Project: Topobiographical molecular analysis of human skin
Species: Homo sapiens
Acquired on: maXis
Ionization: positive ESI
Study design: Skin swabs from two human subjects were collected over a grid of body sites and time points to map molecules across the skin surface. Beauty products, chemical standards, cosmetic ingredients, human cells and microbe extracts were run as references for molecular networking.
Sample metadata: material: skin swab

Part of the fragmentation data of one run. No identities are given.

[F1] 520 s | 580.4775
117.091/23; 173.152/31; 269.720/21; 270.218/20; 298.745/19; 365.132/24; 568.933/59; 569.442/26; 570.426/17; 571.414/17; 571.912/23; 577.443/66; 577.950/100; 578.450/34

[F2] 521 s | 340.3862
105.033/16; 106.036/9; 117.072/6; 139.143/4; 163.075/95; 192.941/6; 204.140/5; 297.186/6; 337.104/4; 338.107/100; 338.334/9

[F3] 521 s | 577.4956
115.111/21; 173.154/21; 175.134/16; 290.242/11; 298.743/15; 299.239/10; 327.758/12; 337.103/21; 365.135/15; 568.932/100; 569.435/36; 569.934/14; 571.412/14; 571.916/20

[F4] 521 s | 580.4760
173.153/10; 243.174/12; 301.220/12; 327.761/12; 543.383/13; 568.934/27; 569.441/28; 569.937/25; 570.428/13; 571.413/18; 571.909/21; 577.449/69; 577.950/100; 578.453/28

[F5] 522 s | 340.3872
105.034/36; 105.054/4; 107.965/3; 109.067/4; 109.098/4; 129.990/5; 158.968/3; 163.075/100; 236.934/3; 274.867/3; 286.175/4; 298.071/3; 338.107/99; 338.197/4

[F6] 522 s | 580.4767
115.111/19; 117.092/15; 173.154/31; 174.155/14; 269.720/15; 568.930/48; 569.435/40; 569.936/18; 571.413/28; 572.410/21; 577.445/100; 577.947/91; 578.451/39; 578.952/20

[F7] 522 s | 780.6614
113.056/14; 115.112/20; 117.093/15; 125.058/15; 141.117/17; 173.156/23; 175.134/23; 233.169/23; 257.244/14; 365.131/100; 626.230/15; 666.423/14; 777.579/18; 778.682/21

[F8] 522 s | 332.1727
105.034/20; 109.138/4; 149.060/100; 150.061/13; 195.104/3; 279.185/3; 288.085/4; 308.898/3

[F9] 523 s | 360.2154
92.096/2; 105.033/40; 106.035/2; 107.037/2; 123.045/1; 162.808/2; 163.075/100; 164.078/17; 165.081/2; 170.965/2; 209.135/2; 216.921/2; 227.063/2

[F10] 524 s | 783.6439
117.090/27; 118.095/20; 173.150/24; 185.134/16; 233.179/22; 337.115/20; 359.261/14; 365.134/38; 730.505/15; 773.089/14; 780.592/100; 781.095/78; 781.585/63; 782.094/32

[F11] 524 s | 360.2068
105.033/35; 132.983/1; 163.075/100; 163.990/2; 164.078/11; 165.082/2; 192.943/1; 267.150/2; 307.191/2; 315.191/1; 326.185/2; 327.217/2; 341.066/2; 343.159/2

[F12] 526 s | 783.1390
115.114/18; 173.155/17; 175.134/18; 192.168/10; 231.194/14; 298.736/12; 308.891/10; 365.136/45; 366.143/10; 430.286/14; 780.592/82; 780.690/13; 781.094/100; 781.596/73

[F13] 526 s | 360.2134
105.034/21; 105.098/2; 106.038/2; 163.075/100; 164.077/11; 165.080/1; 181.085/2; 205.124/2; 205.192/1; 279.195/1; 327.163/1

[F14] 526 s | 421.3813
157.106/14; 158.119/20; 159.116/23; 171.136/28; 194.113/15; 215.191/16; 217.159/100; 218.164/35; 231.172/20; 337.099/42; 365.139/17; 377.330/20; 403.335/20; 419.301/14

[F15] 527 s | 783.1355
117.089/11; 173.155/25; 175.135/9; 231.195/10; 233.174/15; 243.176/11; 332.043/8; 337.108/21; 365.139/50; 369.262/10; 429.293/9; 780.594/100; 781.093/92; 781.598/56

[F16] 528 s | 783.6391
115.112/7; 117.090/9; 173.153/15; 231.193/6; 255.226/7; 337.104/8; 365.134/53; 366.135/15; 767.597/6; 772.584/6; 780.594/92; 781.097/100; 781.593/78; 782.095/26

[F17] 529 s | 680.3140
283.264/1; 301.217/1; 337.104/42; 338.108/12; 339.116/3; 365.136/100; 366.138/19; 367.144/5; 663.444/2; 676.597/1; 677.434/1

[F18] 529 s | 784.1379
115.112/21; 173.154/26; 174.159/10; 175.132/11; 233.173/18; 337.101/18; 365.137/60; 366.143/11; 371.243/10; 780.591/70; 781.093/100; 781.596/85; 782.097/31; 782.603/21

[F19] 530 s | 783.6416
115.111/9; 173.153/29; 231.194/12; 269.720/8; 365.135/38; 366.139/16; 471.310/6; 772.073/7; 772.585/8; 773.069/7; 780.594/76; 781.097/100; 781.594/84; 782.094/41

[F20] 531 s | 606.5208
106.075/30; 117.091/42; 173.162/47; 175.134/40; 184.891/30; 255.245/32; 261.117/46; 270.223/31; 365.135/96; 597.947/100; 598.463/56; 598.503/38; 600.925/37; 604.552/38

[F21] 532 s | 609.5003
115.111/28; 173.154/19; 243.185/18; 267.165/19; 330.241/23; 423.360/100; 424.366/53; 597.955/33; 598.460/35; 600.440/20; 606.468/76; 606.977/80; 607.476/53; 607.967/29

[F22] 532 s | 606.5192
115.110/40; 117.091/24; 173.154/47; 233.174/49; 272.200/29; 291.217/22; 327.758/28; 365.137/59; 571.660/22; 597.953/100; 598.458/84; 598.967/22; 600.431/44; 600.932/35

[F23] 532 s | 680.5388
231.196/2; 327.079/5; 337.106/35; 338.108/10; 365.136/100; 366.137/24; 367.144/6; 383.138/5; 385.153/2; 439.199/6; 440.204/3; 495.269/2; 663.452/11; 664.449/4

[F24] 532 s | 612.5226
109.100/13; 173.153/31; 185.134/16; 201.161/13; 214.154/17; 231.195/18; 231.216/12; 243.170/15; 272.199/14; 277.217/17; 423.362/100; 424.367/51; 425.372/18; 609.947/14

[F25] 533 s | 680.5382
327.078/5; 337.105/47; 338.109/6; 339.113/2; 365.136/100; 366.138/23; 367.143/5; 383.139/9; 384.145/4; 439.200/7; 440.205/6; 495.265/5; 663.457/20; 664.458/12

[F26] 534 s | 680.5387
327.078/10; 337.105/47; 338.107/9; 365.136/100; 366.139/24; 367.141/4; 383.140/11; 439.205/12; 440.207/4; 495.265/9; 607.391/4; 663.450/36; 664.460/17; 665.458/4

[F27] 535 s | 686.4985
101.060/45; 214.163/53; 244.162/45; 247.176/42; 290.713/65; 291.232/44; 338.103/42; 348.761/45; 653.480/44; 666.660/44; 683.054/44; 684.212/56; 684.642/71; 686.504/100

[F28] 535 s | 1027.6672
158.960/4; 243.096/8; 365.135/100; 366.139/33; 367.142/12; 375.148/4; 439.199/6; 495.266/7; 663.453/7; 664.446/6; 685.435/17; 686.440/6; 953.972/5; 985.309/4

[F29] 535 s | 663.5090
173.150/20; 243.938/24; 251.044/27; 327.078/72; 327.195/23; 328.082/20; 365.129/39; 383.141/70; 384.146/42; 439.201/67; 551.324/23; 552.324/27; 607.389/100; 608.392/22

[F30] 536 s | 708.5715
147.120/2; 327.075/10; 365.136/100; 366.139/17; 367.138/4; 383.139/6; 384.144/3; 439.205/10; 440.203/4; 495.270/9; 496.265/5; 663.451/15; 664.453/8; 665.453/3

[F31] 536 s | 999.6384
123.937/4; 301.206/4; 308.859/3; 337.104/100; 338.105/22; 339.106/5; 339.193/5; 345.198/4; 496.259/5; 685.437/10; 686.441/10; 687.426/4; 719.478/4; 989.676/4

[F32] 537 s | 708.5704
327.080/7; 365.136/100; 366.140/27; 367.141/6; 383.140/12; 384.145/3; 439.201/13; 440.207/5; 441.208/3; 495.264/8; 496.257/4; 663.454/21; 664.455/12; 665.455/4

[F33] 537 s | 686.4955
173.153/57; 215.164/57; 233.179/100; 273.182/57; 291.237/55; 329.137/57; 348.765/57; 349.776/60; 369.332/62; 417.251/60; 422.303/60; 665.449/64; 666.458/74; 686.498/62

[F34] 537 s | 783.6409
115.110/10; 117.092/9; 173.154/25; 174.156/6; 175.131/6; 231.194/8; 233.173/8; 337.102/7; 365.136/27; 366.142/10; 780.591/65; 781.094/100; 781.600/52; 782.103/25

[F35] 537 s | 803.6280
112.088/23; 141.114/100; 142.094/16; 216.148/11; 283.269/20; 365.122/13; 365.134/12; 383.134/12; 439.202/24; 495.268/25; 497.272/14; 733.508/25; 734.504/17; 800.597/12

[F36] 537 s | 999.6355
129.981/3; 194.119/3; 243.937/3; 284.825/3; 309.167/3; 337.105/100; 337.157/4; 338.109/36; 339.107/6; 499.357/3; 561.368/3; 622.921/3; 685.434/25; 686.437/8

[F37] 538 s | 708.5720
327.078/7; 365.137/100; 366.140/22; 367.140/4; 383.142/11; 384.144/4; 439.204/13; 440.207/4; 495.266/8; 496.270/2; 607.387/5; 663.452/21; 664.455/10; 665.461/3

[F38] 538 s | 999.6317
105.072/2; 131.067/3; 243.808/3; 277.219/2; 335.053/2; 337.104/100; 337.197/5; 338.105/23; 339.107/3; 685.437/15; 686.436/14; 687.434/4; 699.456/2; 931.046/3

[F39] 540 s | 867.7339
101.096/24; 115.112/42; 117.094/55; 173.152/100; 173.190/24; 233.176/35; 249.893/25; 337.097/43; 385.804/29; 601.436/27; 864.694/26; 865.534/25; 865.705/37; 866.066/27

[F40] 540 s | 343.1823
105.033/65; 162.994/6; 163.075/100; 164.078/16; 164.112/9; 309.209/4; 340.399/6; 341.261/4

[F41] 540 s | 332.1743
105.032/14; 106.037/7; 121.066/3; 149.059/100; 150.065/18; 162.907/4; 205.919/4; 264.149/4; 293.129/3; 295.154/3; 295.192/8; 301.176/3; 315.121/3

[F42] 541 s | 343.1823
105.034/23; 106.036/4; 107.967/4; 155.146/3; 161.007/4; 163.075/100; 164.079/15; 203.067/4; 223.904/5; 261.104/3; 295.937/3; 327.177/3; 341.266/5

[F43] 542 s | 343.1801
105.033/35; 106.035/7; 107.965/5; 149.059/4; 163.034/4; 163.076/100; 164.084/15; 177.023/5; 192.996/5; 208.107/4; 227.072/4; 269.909/5; 295.311/4; 341.272/6

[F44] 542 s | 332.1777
105.032/24; 107.038/6; 149.059/100; 150.063/18; 236.167/5; 290.893/5

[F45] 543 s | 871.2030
174.154/19; 223.176/17; 233.172/36; 255.240/28; 311.220/21; 487.327/20; 545.387/17; 860.125/22; 867.653/99; 868.160/100; 868.654/96; 869.161/49; 869.653/41; 871.197/22

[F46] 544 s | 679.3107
283.261/4; 327.075/6; 337.106/55; 338.108/11; 365.136/100; 366.138/32; 367.142/7; 383.141/12; 439.203/12; 440.203/3; 495.262/6; 496.265/3; 663.454/21; 664.458/6

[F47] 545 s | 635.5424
115.110/30; 117.091/30; 173.152/61; 175.133/35; 269.718/34; 283.266/52; 299.243/28; 365.140/26; 626.974/100; 627.477/69; 627.973/39; 629.454/26; 629.987/24; 632.569/25

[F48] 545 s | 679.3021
283.261/5; 327.078/4; 337.106/53; 338.107/17; 339.110/3; 365.137/100; 366.139/23; 367.142/9; 383.143/3; 439.207/2; 468.842/2; 663.447/5; 664.456/6; 676.613/2

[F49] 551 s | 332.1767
105.034/11; 106.039/2; 107.965/2; 149.060/100; 150.063/14; 151.064/2; 152.071/2; 184.889/2; 265.055/2; 295.194/3; 299.205/2; 315.138/3; 317.122/2; 330.122/2

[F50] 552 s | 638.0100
117.090/10; 173.156/21; 175.130/9; 269.718/12; 283.258/9; 337.107/13; 429.284/11; 626.978/22; 627.480/9; 629.452/11; 629.952/11; 635.487/57; 635.990/100; 636.491/38

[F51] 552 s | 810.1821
115.112/42; 117.090/53; 173.155/47; 183.216/39; 231.198/36; 269.714/33; 283.263/86; 284.267/54; 365.136/75; 802.107/43; 806.717/36; 807.581/45; 808.518/47; 808.681/100

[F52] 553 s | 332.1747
105.032/21; 105.952/5; 106.038/9; 128.956/5; 149.060/100; 150.063/26; 296.190/5

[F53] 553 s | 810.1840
115.112/36; 117.088/26; 213.178/23; 214.154/22; 227.205/33; 231.192/34; 255.230/63; 283.264/100; 284.270/52; 285.268/22; 365.136/25; 366.146/21; 426.276/21; 808.563/29

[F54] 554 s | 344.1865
105.033/49; 106.037/9; 107.967/6; 127.069/6; 133.089/7; 163.076/100; 164.081/20; 221.117/6; 223.129/6; 229.186/7; 232.943/6; 259.129/6; 284.168/7; 342.302/6

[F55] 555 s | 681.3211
233.174/2; 269.714/3; 322.716/2; 337.105/40; 338.107/14; 339.107/2; 365.136/100; 366.139/26; 367.141/7; 383.145/3; 398.669/2; 439.185/2; 663.466/6; 678.621/2

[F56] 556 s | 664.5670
115.111/95; 173.154/61; 175.131/68; 295.193/66; 330.238/75; 337.100/100; 353.078/58; 365.137/93; 465.314/51; 655.996/58; 658.145/56; 661.501/81; 661.605/58; 662.463/53

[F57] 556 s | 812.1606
115.114/15; 173.155/16; 175.132/12; 265.155/9; 283.265/21; 284.262/10; 365.136/10; 808.610/8; 808.674/25; 809.542/8; 809.614/100; 809.679/18; 810.118/89; 810.621/48

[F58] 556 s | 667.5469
173.154/19; 175.131/19; 269.725/12; 365.141/17; 389.261/13; 554.433/12; 625.351/16; 635.494/13; 656.002/12; 656.492/40; 658.970/13; 664.511/100; 665.013/82; 665.519/46

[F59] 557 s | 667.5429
107.966/9; 115.112/16; 117.090/13; 173.153/21; 231.193/10; 325.197/10; 337.111/10; 354.080/11; 656.002/15; 656.497/12; 664.508/100; 665.011/87; 665.511/40; 666.012/16

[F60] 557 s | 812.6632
115.114/7; 173.155/11; 185.140/5; 231.195/9; 233.186/5; 234.177/7; 283.260/9; 323.331/5; 738.503/5; 809.614/65; 810.028/5; 810.120/100; 810.615/48; 811.129/26
